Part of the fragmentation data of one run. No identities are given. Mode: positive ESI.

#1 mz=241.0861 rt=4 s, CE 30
dominant (33-100%): 98.976 / 116.986
intermediate (8-33%): 134.996 / 140.002 / 158.012 / 158.973 / 160.045 / 175.985 / 176.983 / 177.980
minor (0-8%): 103.076 / 114.983 / 116.972 / 135.957 / 142.035 / 157.975 / 176.023 / 177.043

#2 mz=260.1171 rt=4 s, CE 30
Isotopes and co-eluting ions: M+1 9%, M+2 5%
dominant (33-100%): 98.976 / 116.986
intermediate (8-33%): 114.983 / 134.997 / 140.002 / 158.012 / 158.972 / 160.046 / 164.930 / 175.985 / 176.023 / 176.983 / 177.044 / 194.993
minor (0-8%): 104.993 / 153.967 / 177.981 / 195.990

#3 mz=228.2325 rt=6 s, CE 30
dominant (33-100%): 95.086 / 109.102 / 119.019 / 142.035 / 228.232
intermediate (8-33%): 69.071 / 83.086 / 89.017 / 102.128 / 213.776

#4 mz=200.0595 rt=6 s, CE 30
dominant (33-100%): 98.976 / 114.983 / 116.972 / 116.986 / 158.972 / 175.985 / 176.983
intermediate (8-33%): 118.968 / 131.995 / 132.993 / 134.997 / 135.957 / 153.967 / 157.975 / 158.012 / 159.969 / 177.980
minor (0-8%): 133.991

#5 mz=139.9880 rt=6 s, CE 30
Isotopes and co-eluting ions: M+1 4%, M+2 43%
dominant (33-100%): 58.066 / 72.082
intermediate (8-33%): 56.050 / 70.066 / 84.081
minor (0-8%): 55.055 / 57.071 / 59.069 / 67.055 / 82.066 / 83.086 / 86.097 / 98.976 / 113.096 / 116.972 / 117.970 / 124.112 / 138.128

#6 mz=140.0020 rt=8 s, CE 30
dominant (33-100%): 58.066 / 72.082
intermediate (8-33%): 56.050 / 70.066 / 84.081
minor (0-8%): 55.055 / 57.071 / 59.069 / 67.055 / 82.066 / 83.086 / 86.097 / 98.976 / 113.096 / 116.972 / 117.970 / 124.112 / 138.128

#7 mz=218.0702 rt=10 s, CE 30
dominant (33-100%): 98.976 / 116.986 / 153.967 / 158.973 / 176.983 / 194.993
intermediate (8-33%): 114.983 / 116.972 / 118.123 / 134.973 / 134.996 / 135.957 / 157.975 / 158.012 / 175.985 / 176.022 / 177.981 / 195.989

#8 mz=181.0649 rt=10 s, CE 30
dominant (33-100%): 98.976 / 116.986
intermediate (8-33%): 116.973 / 134.997 / 160.046
minor (0-8%): 56.966 / 99.979 / 117.970 / 118.967 / 119.019 / 138.993 / 139.988 / 140.002 / 140.105 / 140.991 / 142.035 / 142.122 / 158.012

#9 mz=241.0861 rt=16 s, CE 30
dominant (33-100%): 98.976 / 116.986
intermediate (8-33%): 134.996 / 140.002 / 158.013 / 158.973 / 160.045 / 175.985 / 176.983 / 177.980
minor (0-8%): 59.050 / 103.076 / 114.983 / 135.957 / 157.975 / 159.970 / 176.023 / 178.056

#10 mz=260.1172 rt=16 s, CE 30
dominant (33-100%): 98.976 / 116.986
intermediate (8-33%): 104.993 / 134.996 / 140.002 / 158.013 / 158.972 / 160.045 / 164.930 / 175.986 / 176.024 / 176.983 / 177.043 / 177.980 / 194.993
minor (0-8%): 70.074 / 135.957 / 177.018

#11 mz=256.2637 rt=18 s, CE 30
dominant (33-100%): 98.976 / 116.986 / 158.013 / 175.985 / 176.023 / 176.983 / 194.993 / 256.263
intermediate (8-33%): 80.949 / 104.098 / 109.101 / 116.972 / 157.975 / 193.997

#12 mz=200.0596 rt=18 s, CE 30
dominant (33-100%): 98.976 / 114.983 / 116.972 / 116.986 / 158.972 / 175.985 / 176.983 / 177.980
intermediate (8-33%): 118.968 / 131.995 / 132.993 / 133.990 / 134.996 / 135.956 / 153.967 / 157.975
minor (0-8%): 159.970 / 160.046

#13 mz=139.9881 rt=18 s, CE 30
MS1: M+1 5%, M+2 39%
dominant (33-100%): 58.066 / 72.082
intermediate (8-33%): 56.050 / 57.071 / 84.081
minor (0-8%): 55.055 / 59.069 / 67.055 / 70.066 / 82.066 / 86.097 / 98.976 / 113.096 / 116.972 / 117.970 / 124.112 / 138.091 / 138.128

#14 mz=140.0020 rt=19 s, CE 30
dominant (33-100%): 58.066 / 72.082
intermediate (8-33%): 56.050 / 70.066 / 84.081 / 116.972
minor (0-8%): 55.055 / 57.071 / 59.069 / 67.055 / 82.066 / 86.097 / 98.976 / 113.096 / 117.970 / 124.112 / 138.092 / 138.128

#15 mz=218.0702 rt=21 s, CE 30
dominant (33-100%): 98.976 / 116.986 / 153.967 / 176.983 / 194.993
intermediate (8-33%): 114.983 / 116.972 / 118.122 / 132.993 / 134.972 / 134.997 / 135.956 / 152.983 / 157.974 / 158.972 / 175.985 / 177.980 / 195.989

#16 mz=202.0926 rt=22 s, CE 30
dominant (33-100%): 98.976 / 114.983 / 116.986 / 153.967 / 158.972 / 176.983 / 177.980
intermediate (8-33%): 116.973 / 118.968 / 132.993 / 133.991 / 134.997 / 135.956 / 159.971 / 160.046 / 175.985
minor (0-8%): 131.996 / 179.978

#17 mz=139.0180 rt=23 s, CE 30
dominant (33-100%): 58.066 / 72.082
intermediate (8-33%): 56.050 / 70.066 / 84.081 / 116.972
minor (0-8%): 55.055 / 57.071 / 67.055 / 82.066 / 86.097 / 96.081 / 98.976 / 116.986 / 117.970 / 121.040 / 124.112 / 136.062

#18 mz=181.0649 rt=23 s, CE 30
dominant (33-100%): 98.976 / 116.986
intermediate (8-33%): 116.973 / 134.997 / 160.046
minor (0-8%): 56.966 / 118.968 / 119.019 / 138.993 / 139.988 / 140.002 / 140.105 / 140.991 / 142.035 / 142.123 / 158.013 / 178.123 / 179.035

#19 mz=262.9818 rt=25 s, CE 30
dominant (33-100%): 98.976 / 132.138
intermediate (8-33%): 55.004 / 63.947 / 72.021 / 101.889 / 104.993 / 116.986 / 119.019 / 134.996 / 146.154 / 158.013 / 158.973 / 160.045 / 164.929 / 176.983 / 177.042 / 261.129

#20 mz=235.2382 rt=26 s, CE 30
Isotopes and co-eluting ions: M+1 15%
dominant (33-100%): 118.123
intermediate (8-33%): 132.138
minor (0-8%): 59.953 / 69.049 / 76.076 / 98.975 / 109.869 / 116.986 / 118.087 / 119.126 / 128.954 / 194.993 / 213.941 / 214.940

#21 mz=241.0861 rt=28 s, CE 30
dominant (33-100%): 98.976 / 116.986
intermediate (8-33%): 134.997 / 140.002 / 158.012 / 158.972 / 160.046 / 175.985 / 176.983
minor (0-8%): 59.050 / 103.076 / 114.983 / 142.035 / 153.967 / 157.975 / 176.023 / 177.043 / 177.981

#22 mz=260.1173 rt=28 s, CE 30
dominant (33-100%): 98.976 / 116.986 / 176.983
intermediate (8-33%): 114.983 / 134.997 / 153.968 / 158.012 / 158.972 / 164.930 / 175.985 / 176.023 / 177.043 / 194.993
minor (0-8%): 104.993 / 135.957 / 140.002 / 160.045 / 177.981

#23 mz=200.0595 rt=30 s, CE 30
dominant (33-100%): 98.976 / 114.983 / 116.972 / 116.986 / 158.972 / 175.985 / 176.983
intermediate (8-33%): 118.968 / 131.995 / 132.993 / 134.996 / 135.956 / 153.967 / 157.975 / 158.012 / 159.969 / 177.980
minor (0-8%): 160.045

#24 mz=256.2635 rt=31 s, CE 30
dominant (33-100%): 98.976 / 158.013 / 175.985 / 176.023 / 194.993 / 256.262
intermediate (8-33%): 57.071 / 109.102 / 116.972 / 116.986 / 159.808 / 173.865 / 176.983 / 193.995 / 223.275

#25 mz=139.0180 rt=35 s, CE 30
dominant (33-100%): 58.066 / 72.082
intermediate (8-33%): 56.050 / 70.066 / 84.081 / 116.972
minor (0-8%): 55.055 / 57.071 / 67.055 / 82.066 / 86.097 / 96.081 / 98.976 / 116.986 / 117.970 / 121.040 / 124.112 / 136.062

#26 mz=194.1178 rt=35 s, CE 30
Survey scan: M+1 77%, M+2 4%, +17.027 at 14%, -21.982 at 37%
dominant (33-100%): 89.060 / 128.000 / 135.044 / 155.154 / 194.117
intermediate (8-33%): 90.006 / 133.086 / 154.121 / 192.138

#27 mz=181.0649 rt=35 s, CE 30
dominant (33-100%): 98.976 / 116.986
intermediate (8-33%): 134.996 / 160.046
minor (0-8%): 56.966 / 116.973 / 117.970 / 118.968 / 119.019 / 138.993 / 139.988 / 140.001 / 140.991 / 141.984 / 142.035 / 142.122 / 158.012 / 178.123

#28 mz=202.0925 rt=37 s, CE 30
dominant (33-100%): 98.976 / 114.983 / 116.986 / 153.967 / 158.972 / 176.983 / 177.980
intermediate (8-33%): 116.973 / 118.968 / 132.993 / 134.997 / 135.956 / 175.985
minor (0-8%): 119.019 / 131.995 / 133.991 / 159.970 / 160.046

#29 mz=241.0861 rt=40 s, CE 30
dominant (33-100%): 98.976 / 116.986
intermediate (8-33%): 134.996 / 140.002 / 158.012 / 158.973 / 160.045 / 175.985 / 176.983 / 177.980
minor (0-8%): 59.050 / 103.076 / 114.983 / 142.035 / 157.974 / 159.970 / 176.023 / 177.043

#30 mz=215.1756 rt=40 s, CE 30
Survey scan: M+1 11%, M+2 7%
dominant (33-100%): 98.976 / 116.986 / 134.973 / 175.985 / 176.982 / 194.993
intermediate (8-33%): 114.092 / 114.984 / 116.972 / 131.996 / 133.975 / 152.969 / 152.983 / 155.117 / 158.012 / 176.023 / 193.996 / 215.176

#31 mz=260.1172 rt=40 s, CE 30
dominant (33-100%): 98.976 / 116.986
intermediate (8-33%): 104.993 / 114.983 / 134.997 / 158.013 / 158.973 / 160.045 / 164.930 / 175.985 / 176.023 / 176.983 / 177.043 / 194.994
minor (0-8%): 140.002 / 159.032 / 177.020 / 177.980

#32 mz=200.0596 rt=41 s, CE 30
dominant (33-100%): 98.976 / 114.983 / 116.972 / 116.986 / 158.972 / 175.985 / 176.983
intermediate (8-33%): 118.968 / 131.995 / 132.993 / 133.991 / 134.997 / 135.957 / 153.967 / 157.975 / 177.980
minor (0-8%): 158.012 / 159.969

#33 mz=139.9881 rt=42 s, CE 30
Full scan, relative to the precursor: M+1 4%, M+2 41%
dominant (33-100%): 58.066 / 72.082
intermediate (8-33%): 56.050 / 57.071 / 70.066 / 84.081 / 116.972
minor (0-8%): 55.055 / 59.069 / 82.066 / 83.086 / 86.097 / 98.976 / 113.096 / 117.970 / 124.112 / 138.091 / 138.128

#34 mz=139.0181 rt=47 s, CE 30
dominant (33-100%): 58.066 / 72.082
intermediate (8-33%): 56.050 / 70.066 / 84.081 / 116.972
minor (0-8%): 55.055 / 56.966 / 57.071 / 67.055 / 82.066 / 86.097 / 98.097 / 98.976 / 116.986 / 117.970 / 124.112 / 136.062

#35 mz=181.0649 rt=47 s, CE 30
dominant (33-100%): 98.976 / 116.986
intermediate (8-33%): 116.973 / 134.996 / 160.046
minor (0-8%): 56.966 / 117.970 / 118.967 / 119.019 / 138.992 / 139.988 / 140.002 / 140.104 / 142.035 / 142.123 / 158.012 / 178.056 / 178.123

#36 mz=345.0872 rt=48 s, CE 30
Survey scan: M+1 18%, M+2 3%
dominant (33-100%): 345.087
minor (0-8%): 92.076 / 301.095

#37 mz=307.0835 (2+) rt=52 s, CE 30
dominant (33-100%): 84.045 / 130.050 / 177.033
intermediate (8-33%): 59.050 / 76.040 / 116.071 / 131.045 / 149.037 / 179.048 / 231.044
minor (0-8%): 55.317 / 75.662 / 92.017 / 119.816 / 125.457 / 150.172 / 259.234

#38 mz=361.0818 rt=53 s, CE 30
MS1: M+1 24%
dominant (33-100%): 343.071 / 361.082
minor (0-8%): 121.936 / 140.004 / 152.057 / 164.930 / 217.064 / 344.074

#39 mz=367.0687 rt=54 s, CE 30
dominant (33-100%): 73.941 / 117.038 / 130.051 / 157.866 / 217.064 / 220.065

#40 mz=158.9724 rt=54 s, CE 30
dominant (33-100%): 98.985
minor (0-8%): 58.066 / 70.066 / 74.025 / 96.081 / 98.097 / 100.076 / 116.995 / 118.123 / 156.138 / 156.158

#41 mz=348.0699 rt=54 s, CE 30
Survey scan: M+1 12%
dominant (33-100%): 345.087 / 346.090
minor (0-8%): 136.062 / 301.096

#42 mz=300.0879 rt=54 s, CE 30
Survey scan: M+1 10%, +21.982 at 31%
dominant (33-100%): 59.061 / 102.092 / 123.117 / 154.942 / 172.952 / 181.853 / 191.776 / 191.793 / 193.246 / 195.969 / 214.939 / 221.005 / 236.941 / 254.952 / 261.087
intermediate (8-33%): 131.858

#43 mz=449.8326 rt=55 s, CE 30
dominant (33-100%): 179.041 / 181.038 / 270.891 / 271.889
intermediate (8-33%): 73.035 / 110.925 / 177.043 / 215.156 / 269.123 / 272.888 / 288.901 / 289.900 / 324.081 / 412.406

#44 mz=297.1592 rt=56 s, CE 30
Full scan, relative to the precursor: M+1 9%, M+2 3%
dominant (33-100%): 59.061
intermediate (8-33%): 98.985 / 239.106
minor (0-8%): 57.071 / 60.065 / 84.056 / 89.060 / 109.102 / 136.931 / 154.942 / 172.952 / 214.939 / 224.817 / 240.109 / 256.265 / 257.264 / 271.888 / 295.026

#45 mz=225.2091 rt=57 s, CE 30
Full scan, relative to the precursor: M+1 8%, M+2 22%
dominant (33-100%): 164.930
intermediate (8-33%): 142.948
minor (0-8%): 62.983 / 102.128 / 104.993 / 124.938

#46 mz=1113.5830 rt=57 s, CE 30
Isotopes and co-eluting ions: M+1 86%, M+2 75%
dominant (33-100%): 180.886 / 204.143 / 378.464 / 635.060

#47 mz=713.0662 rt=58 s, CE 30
dominant (33-100%): 80.949 / 104.993 / 186.995 / 220.909 / 244.954 / 268.998
intermediate (8-33%): 82.946 / 198.863 / 222.907 / 244.871 / 246.951 / 254.824 / 256.821 / 258.818 / 302.830 / 304.826 / 386.811 / 444.770

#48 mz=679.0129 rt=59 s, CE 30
dominant (33-100%): 80.949 / 104.993 / 186.995 / 268.998
intermediate (8-33%): 82.946 / 96.922 / 220.909 / 222.906 / 244.871 / 244.954 / 246.951 / 268.916 / 270.002 / 302.829 / 304.826
minor (0-8%): 198.862 / 256.821 / 280.865

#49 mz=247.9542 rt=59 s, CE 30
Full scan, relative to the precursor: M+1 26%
dominant (33-100%): 80.949 / 82.946 / 104.993
intermediate (8-33%): 164.930 / 186.912
minor (0-8%): 105.996 / 162.951 / 186.995 / 204.923

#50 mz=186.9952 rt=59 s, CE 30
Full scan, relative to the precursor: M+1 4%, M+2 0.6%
dominant (33-100%): 104.993
minor (0-8%): 105.996

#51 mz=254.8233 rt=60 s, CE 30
dominant (33-100%): 104.993
intermediate (8-33%): 80.949 / 90.977
minor (0-8%): 82.946 / 105.996 / 138.906 / 172.980 / 186.995

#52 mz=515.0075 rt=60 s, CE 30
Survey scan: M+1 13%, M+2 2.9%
dominant (33-100%): 104.993 / 186.995 / 268.998
minor (0-8%): 105.996 / 128.954 / 187.999 / 268.917 / 270.002

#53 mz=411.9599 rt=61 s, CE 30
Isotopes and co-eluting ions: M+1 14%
dominant (33-100%): 104.993 / 186.995
intermediate (8-33%): 80.948 / 82.946 / 186.912
minor (0-8%): 105.996 / 162.951 / 164.948 / 187.999 / 204.922 / 244.870 / 244.954 / 246.867 / 246.951 / 268.915 / 268.998

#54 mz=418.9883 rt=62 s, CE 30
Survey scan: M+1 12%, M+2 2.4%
dominant (33-100%): 104.993 / 186.995
intermediate (8-33%): 90.977 / 172.980
minor (0-8%): 80.948 / 105.996 / 187.999 / 254.983 / 268.999

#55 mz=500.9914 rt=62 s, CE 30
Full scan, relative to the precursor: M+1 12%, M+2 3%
dominant (33-100%): 104.993 / 186.995
intermediate (8-33%): 172.980 / 254.983 / 268.998
minor (0-8%): 80.949 / 90.977 / 105.996 / 186.912 / 187.999 / 189.000 / 244.870 / 268.915 / 270.001 / 350.919

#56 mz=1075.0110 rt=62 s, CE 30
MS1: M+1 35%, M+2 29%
dominant (33-100%): 186.995 / 268.998
intermediate (8-33%): 104.993 / 244.954 / 433.004 / 515.008
minor (0-8%): 120.967 / 202.969 / 246.951 / 254.982 / 260.928 / 270.002 / 284.972 / 350.918 / 351.001 / 408.960 / 418.989 / 490.963

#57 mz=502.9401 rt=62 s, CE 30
dominant (33-100%): 104.993 / 186.995
intermediate (8-33%): 172.980 / 254.982 / 268.998
minor (0-8%): 80.949 / 90.977 / 105.996 / 186.912 / 187.999 / 189.000 / 244.871 / 268.915 / 270.002 / 350.917

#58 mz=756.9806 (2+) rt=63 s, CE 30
dominant (33-100%): 104.993 / 186.995 / 268.998
intermediate (8-33%): 120.967 / 202.969 / 244.954 / 246.951 / 260.928 / 262.925 / 284.972 / 350.918 / 433.004
minor (0-8%): 254.982 / 270.002 / 286.971 / 351.002 / 408.958 / 514.924

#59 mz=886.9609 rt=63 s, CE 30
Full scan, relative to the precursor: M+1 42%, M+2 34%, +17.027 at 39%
dominant (33-100%): 104.993 / 186.995 / 268.998
intermediate (8-33%): 244.954 / 284.972 / 433.004
minor (0-8%): 80.949 / 120.966 / 187.999 / 202.969 / 228.983 / 246.951 / 254.983 / 270.002 / 350.918 / 351.001 / 408.959 / 515.008

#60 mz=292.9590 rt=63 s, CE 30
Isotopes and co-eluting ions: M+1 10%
dominant (33-100%): 128.954
intermediate (8-33%): 104.993
minor (0-8%): 90.977 / 92.078 / 112.896 / 172.980 / 186.911 / 186.995

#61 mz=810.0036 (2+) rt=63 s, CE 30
dominant (33-100%): 186.995 / 268.998 / 284.972
intermediate (8-33%): 202.969 / 244.954 / 260.928 / 433.004
minor (0-8%): 120.967 / 246.951 / 270.002 / 350.918 / 351.001 / 408.960 / 448.979 / 514.925 / 515.008 / 596.927 / 678.938

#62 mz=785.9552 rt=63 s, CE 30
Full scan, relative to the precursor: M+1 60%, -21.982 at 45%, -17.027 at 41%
dominant (33-100%): 104.993 / 128.954 / 186.995 / 268.998 / 292.959
intermediate (8-33%): 96.922 / 120.967 / 202.969 / 244.954 / 246.950 / 254.983 / 284.972 / 433.004
minor (0-8%): 260.927 / 270.002 / 350.919 / 374.961 / 408.959

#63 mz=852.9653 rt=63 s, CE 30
dominant (33-100%): 104.993 / 186.995 / 268.998
intermediate (8-33%): 120.966 / 128.953 / 202.969 / 244.954 / 284.972 / 292.959 / 433.005
minor (0-8%): 80.948 / 136.941 / 187.999 / 246.951 / 254.982 / 260.928 / 270.001 / 350.918

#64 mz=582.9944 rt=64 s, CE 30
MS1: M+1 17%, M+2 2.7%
dominant (33-100%): 104.993 / 186.995 / 268.998
intermediate (8-33%): 172.980 / 254.982
minor (0-8%): 90.977 / 92.075 / 105.996 / 186.912 / 187.999 / 268.916 / 270.001 / 350.918

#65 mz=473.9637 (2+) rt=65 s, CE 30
dominant (33-100%): 104.993 / 186.995
intermediate (8-33%): 80.949 / 144.927 / 226.988 / 244.954 / 268.915 / 268.998 / 350.918
minor (0-8%): 128.954 / 144.985 / 168.964 / 186.912 / 187.999 / 228.037 / 230.939 / 254.983 / 328.852

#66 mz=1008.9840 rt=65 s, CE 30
dominant (33-100%): 186.995 / 268.998
intermediate (8-33%): 104.993 / 433.004
minor (0-8%): 120.967 / 187.999 / 202.969 / 268.919 / 270.002 / 271.003 / 284.972 / 350.918 / 351.001 / 432.922 / 434.008 / 514.925 / 515.008 / 596.929

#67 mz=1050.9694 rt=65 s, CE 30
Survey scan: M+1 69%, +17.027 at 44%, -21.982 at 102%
dominant (33-100%): 186.995 / 268.998
intermediate (8-33%): 104.993 / 244.954 / 284.972 / 408.961 / 433.004 / 515.009
minor (0-8%): 120.967 / 202.969 / 246.951 / 254.983 / 270.001 / 350.917 / 351.001 / 448.977 / 490.962 / 596.929

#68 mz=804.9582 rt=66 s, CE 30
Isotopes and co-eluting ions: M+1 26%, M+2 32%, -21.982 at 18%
dominant (33-100%): 104.993 / 186.995 / 268.998
intermediate (8-33%): 202.969 / 244.954 / 246.950 / 254.982 / 268.916 / 284.973 / 350.918
minor (0-8%): 80.948 / 120.966 / 128.953 / 226.988 / 228.983 / 292.959 / 432.920 / 433.005

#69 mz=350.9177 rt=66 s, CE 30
dominant (33-100%): 104.993 / 186.995
intermediate (8-33%): 186.912
minor (0-8%): 105.996 / 187.998 / 204.923 / 268.915 / 268.998

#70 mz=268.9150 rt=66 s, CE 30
dominant (33-100%): 104.993
minor (0-8%): 105.996 / 186.912 / 186.995

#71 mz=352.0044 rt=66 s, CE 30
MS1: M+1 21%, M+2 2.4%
dominant (33-100%): 104.993 / 186.995
intermediate (8-33%): 186.912
minor (0-8%): 105.996 / 187.999 / 204.922 / 268.915 / 268.998

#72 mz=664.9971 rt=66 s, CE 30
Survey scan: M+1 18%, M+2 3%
dominant (33-100%): 104.993 / 186.995 / 268.998
intermediate (8-33%): 254.983 / 268.916 / 350.918
minor (0-8%): 90.977 / 92.078 / 120.966 / 128.954 / 172.980 / 186.912 / 187.999 / 202.969 / 270.002 / 271.003 / 284.973 / 351.001

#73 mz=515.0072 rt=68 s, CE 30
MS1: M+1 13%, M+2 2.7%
dominant (33-100%): 104.993 / 186.995 / 268.998
minor (0-8%): 105.996 / 120.967 / 128.954 / 186.912 / 187.999 / 189.000 / 202.969 / 204.923 / 268.915 / 270.002 / 350.917

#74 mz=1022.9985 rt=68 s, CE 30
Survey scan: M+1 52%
dominant (33-100%): 92.076 / 104.993 / 186.995 / 226.988 / 268.999 / 284.973
intermediate (8-33%): 89.112 / 111.844 / 120.840 / 120.966 / 167.951 / 202.968 / 220.935 / 344.130 / 666.486 / 669.412 / 737.174 / 795.547

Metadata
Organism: Homo sapiens
Instrument: Thermo Q Exactive Orbitrap
Study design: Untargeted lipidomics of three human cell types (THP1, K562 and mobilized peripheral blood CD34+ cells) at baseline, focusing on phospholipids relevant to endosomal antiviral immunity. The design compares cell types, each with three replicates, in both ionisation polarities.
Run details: material: cultured cells; genotype: IFITM3 overexpression; strain: K562; chromatography: Reversed phase; ACQUITY UPLC HSS T3 (150 x 2.1mm,1.8um); group: K562 Oe-IFITM3
Data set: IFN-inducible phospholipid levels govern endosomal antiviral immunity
